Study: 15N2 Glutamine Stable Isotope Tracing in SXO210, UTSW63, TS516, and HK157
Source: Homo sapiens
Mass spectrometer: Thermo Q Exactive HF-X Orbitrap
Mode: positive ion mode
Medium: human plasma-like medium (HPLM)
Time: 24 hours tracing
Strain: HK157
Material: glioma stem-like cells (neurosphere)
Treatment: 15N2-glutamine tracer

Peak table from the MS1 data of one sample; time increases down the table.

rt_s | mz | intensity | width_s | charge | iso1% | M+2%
931 | 161.095 | 3.1e4 | 14 | - | - | -
933 | 341.017 | 3.0e5 | 10 | 1 | 21 | -
933 | 102.091 | 3.0e5 | 13 | - | - | -
933 | 222.000 | 2.6e5 | 8 | - | - | -
933 | 130.049 | 2.1e5 | 17 | - | - | -
933 | 102.013 | 1.6e5 | 8 | - | - | -
933 | 104.070 | 1.5e5 | 9 | - | - | -
933 | 73.047 | 1.4e5 | 20 | - | - | -
933 | 175.118 | 1.4e5 | 7 | - | - | -
933 | 224.839 | 1.1e5 | 14 | - | - | -
933 | 145.122 | 7.6e4 | 11 | - | - | -
933 | 180.086 | 7.2e4 | 13 | - | - | -
933 | 210.990 | 6.4e4 | 10 | - | - | -
933 | 167.055 | 6.1e4 | 9 | - | - | -
933 | 140.002 | 6.0e4 | 8 | - | - | -
933 | 93.021 | 6.0e4 | 7 | - | - | -
933 | 90.037 | 5.9e4 | 15 | - | - | -
933 | 86.042 | 5.6e4 | 12 | - | - | -
933 | 115.074 | 5.2e4 | 10 | - | - | -
933 | 97.065 | 4.7e4 | 18 | - | - | -
933 | 132.065 | 4.6e4 | 11 | - | - | -
933 | 124.024 | 3.6e4 | 7 | - | - | -
934 | 171.148 | 3.2e5 | 11 | - | - | -
934 | 315.079 | 2.2e5 | 9 | - | - | -
934 | 293.933 | 1.7e5 | 8 | - | - | -
934 | 84.044 | 1.5e5 | 16 | - | - | -
934 | 213.098 | 1.3e5 | 10 | - | - | -
934 | 249.058 | 1.0e5 | 20 | - | - | -
934 | 150.044 | 9.4e4 | 9 | - | - | -
934 | 432.084 | 9.3e4 | 9 | - | - | -
934 | 313.982 | 9.2e4 | 8 | - | - | -
934 | 75.055 | 9.1e4 | 10 | - | - | -
934 | 78.955 | 8.4e4 | 9 | - | - | -
934 | 222.984 | 7.5e4 | 11 | - | - | -
934 | 368.894 | 6.7e4 | 9 | - | - | -
934 | 256.983 | 5.9e4 | 8 | - | - | -
934 | 394.876 | 5.8e4 | 10 | - | - | -
934 | 147.112 | 5.6e4 | 10 | - | - | -
934 | 130.086 | 4.8e4 | 15 | - | - | -
934 | 115.076 | 4.4e4 | 9 | - | - | -
934 | 346.981 | 4.4e4 | 6 | - | - | -
934 | 94.929 | 4.4e4 | 8 | - | - | -
934 | 365.104 | 3.9e4 | 5 | - | - | -
934 | 119.039 | 3.9e4 | 8 | - | - | -
934 | 299.923 | 3.6e4 | 7 | - | - | -
